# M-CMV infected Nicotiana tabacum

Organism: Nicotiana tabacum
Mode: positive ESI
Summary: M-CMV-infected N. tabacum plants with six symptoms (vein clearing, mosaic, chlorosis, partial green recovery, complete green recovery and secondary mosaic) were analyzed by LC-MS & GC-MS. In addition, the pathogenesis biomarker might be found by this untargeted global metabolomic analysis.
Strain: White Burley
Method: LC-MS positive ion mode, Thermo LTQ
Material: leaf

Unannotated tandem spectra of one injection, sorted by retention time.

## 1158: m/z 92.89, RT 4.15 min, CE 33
productMz = [60.86,74.78,92.97];
intensity = [0.027,0.017,1.000];

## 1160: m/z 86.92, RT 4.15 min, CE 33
productMz = [68.96,86.82];
intensity = [0.008,1.000];

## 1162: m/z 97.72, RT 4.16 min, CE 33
productMz = [54.94,68.94,97.97];
intensity = [0.016,0.027,1.000];

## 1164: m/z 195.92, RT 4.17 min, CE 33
productMz = [133.95,135.10,162.91,163.86,177.10,178.09,181.74];
intensity = [0.069,0.034,0.184,1.000,0.036,0.060,0.054];

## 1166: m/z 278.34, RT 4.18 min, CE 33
productMz = [90.94,104.92,117.00,155.06,191.03,233.12,234.28];
intensity = [0.135,0.143,0.161,0.106,0.118,1.000,0.184];

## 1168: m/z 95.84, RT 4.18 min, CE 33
productMz = [95.01,95.89];
intensity = [1.000,0.786];

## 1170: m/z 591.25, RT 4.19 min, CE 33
productMz = [233.16,278.26];
intensity = [0.031,1.000];

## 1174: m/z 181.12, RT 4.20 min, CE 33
productMz = [132.88,133.89,134.97,148.98,161.89,162.92];
intensity = [0.590,1.000,0.284,0.038,0.043,0.107];

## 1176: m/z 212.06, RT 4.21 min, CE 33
productMz = [195.08];
intensity = [1.000];

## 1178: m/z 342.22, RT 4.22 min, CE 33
productMz = [325.12];
intensity = [1.000];

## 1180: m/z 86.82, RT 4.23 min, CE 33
productMz = [85.89,86.91];
intensity = [0.615,1.000];

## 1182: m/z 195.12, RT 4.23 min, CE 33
productMz = [132.94,133.94,135.01];
intensity = [0.071,1.000,0.288];

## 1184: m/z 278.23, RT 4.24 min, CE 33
productMz = [91.03,104.86,116.91,149.01,155.14,191.14,195.20,204.96,233.11,234.06];
intensity = [0.144,0.148,0.160,0.093,0.094,0.108,0.047,0.117,1.000,0.163];

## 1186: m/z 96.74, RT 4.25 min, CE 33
productMz = [54.99,78.90,96.82];
intensity = [0.003,0.004,1.000];

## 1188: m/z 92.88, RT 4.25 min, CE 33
productMz = [60.98,92.91];
intensity = [0.010,1.000];

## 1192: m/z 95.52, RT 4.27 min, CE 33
productMz = [94.85,95.86];
intensity = [0.526,1.000];

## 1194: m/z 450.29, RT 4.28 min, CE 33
productMz = [433.40];
intensity = [1.000];

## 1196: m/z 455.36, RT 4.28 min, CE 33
productMz = [239.31,293.30,311.20,327.42,328.38,367.39,385.45,386.43,409.44,411.30,412.41,419.28,436.34,437.52,443.62];
intensity = [0.081,0.046,0.052,1.000,0.095,0.193,0.138,0.070,0.037,0.317,0.126,0.042,0.065,0.121,0.060];

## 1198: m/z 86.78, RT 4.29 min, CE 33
productMz = [85.90,86.88];
intensity = [0.781,1.000];

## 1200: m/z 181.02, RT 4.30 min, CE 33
productMz = [131.93,132.96,134.02,134.99,149.05,161.90,162.93,164.05];
intensity = [0.054,0.652,1.000,0.219,0.038,0.048,0.262,0.037];

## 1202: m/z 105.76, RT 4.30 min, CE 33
productMz = [59.84,73.01,86.87,87.97,88.98,105.90];
intensity = [0.024,0.013,0.012,0.039,0.017,1.000];

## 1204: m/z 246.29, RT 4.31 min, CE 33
productMz = [87.92,101.97,105.90,202.15,228.22,229.23];
intensity = [0.154,0.124,0.151,0.055,1.000,0.178];

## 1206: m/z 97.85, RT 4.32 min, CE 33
productMz = [54.88,68.95,70.03,97.92];
intensity = [0.017,0.029,0.012,1.000];

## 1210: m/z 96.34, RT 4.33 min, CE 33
productMz = [68.94,92.91];
intensity = [1.000,0.384];

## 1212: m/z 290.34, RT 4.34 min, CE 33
productMz = [228.28,229.33,272.27];
intensity = [1.000,0.151,0.124];

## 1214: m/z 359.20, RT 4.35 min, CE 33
productMz = [312.41,313.29,314.29,316.35,317.32,318.22];
intensity = [0.154,1.000,0.086,0.052,0.264,0.038];

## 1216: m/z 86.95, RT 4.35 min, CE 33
productMz = [54.94,56.89,58.04,58.90,68.98,70.01,86.84];
intensity = [0.001,0.001,0.001,0.001,0.007,0.002,1.000];

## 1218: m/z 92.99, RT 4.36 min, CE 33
productMz = [61.00,93.02];
intensity = [0.015,1.000];

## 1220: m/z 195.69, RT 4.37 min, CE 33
productMz = [133.95,135.06,162.99,163.82,177.10,177.97,179.05,181.91];
intensity = [0.066,0.046,0.351,1.000,0.072,0.086,0.031,0.030];

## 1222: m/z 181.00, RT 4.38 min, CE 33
productMz = [132.01,133.02,134.06,135.08,148.94,162.01,163.01];
intensity = [0.037,0.619,1.000,0.174,0.038,0.047,0.295];

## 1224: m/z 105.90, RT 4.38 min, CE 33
productMz = [59.66,72.97,76.96,86.89,87.95,88.76,106.05];
intensity = [0.019,0.017,0.006,0.010,0.029,0.017,1.000];

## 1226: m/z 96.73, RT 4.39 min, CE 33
productMz = [95.92,96.91];
intensity = [1.000,0.564];

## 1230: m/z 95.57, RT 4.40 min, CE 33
productMz = [95.00,96.00];
intensity = [0.495,1.000];

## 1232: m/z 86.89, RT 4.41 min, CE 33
productMz = [68.90,70.03,86.83];
intensity = [0.003,0.002,1.000];

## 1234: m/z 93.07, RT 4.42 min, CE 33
productMz = [60.99,93.07];
intensity = [0.015,1.000];

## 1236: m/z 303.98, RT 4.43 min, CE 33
productMz = [198.96,285.26,286.04,286.84];
intensity = [0.182,0.066,0.077,1.000];

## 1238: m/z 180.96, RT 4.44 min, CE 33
productMz = [132.02,132.95,133.99,134.93,148.96,161.93,162.91];
intensity = [0.058,0.664,1.000,0.194,0.043,0.049,0.346];

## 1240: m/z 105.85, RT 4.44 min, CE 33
productMz = [58.93,59.76,73.01,76.99,86.99,87.98,89.06,105.84];
intensity = [0.005,0.015,0.016,0.006,0.007,0.029,0.007,1.000];

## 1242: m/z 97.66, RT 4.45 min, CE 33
productMz = [55.00,68.87,97.91];
intensity = [0.012,0.026,1.000];

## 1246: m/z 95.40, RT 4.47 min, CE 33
productMz = [93.89];
intensity = [1.000];
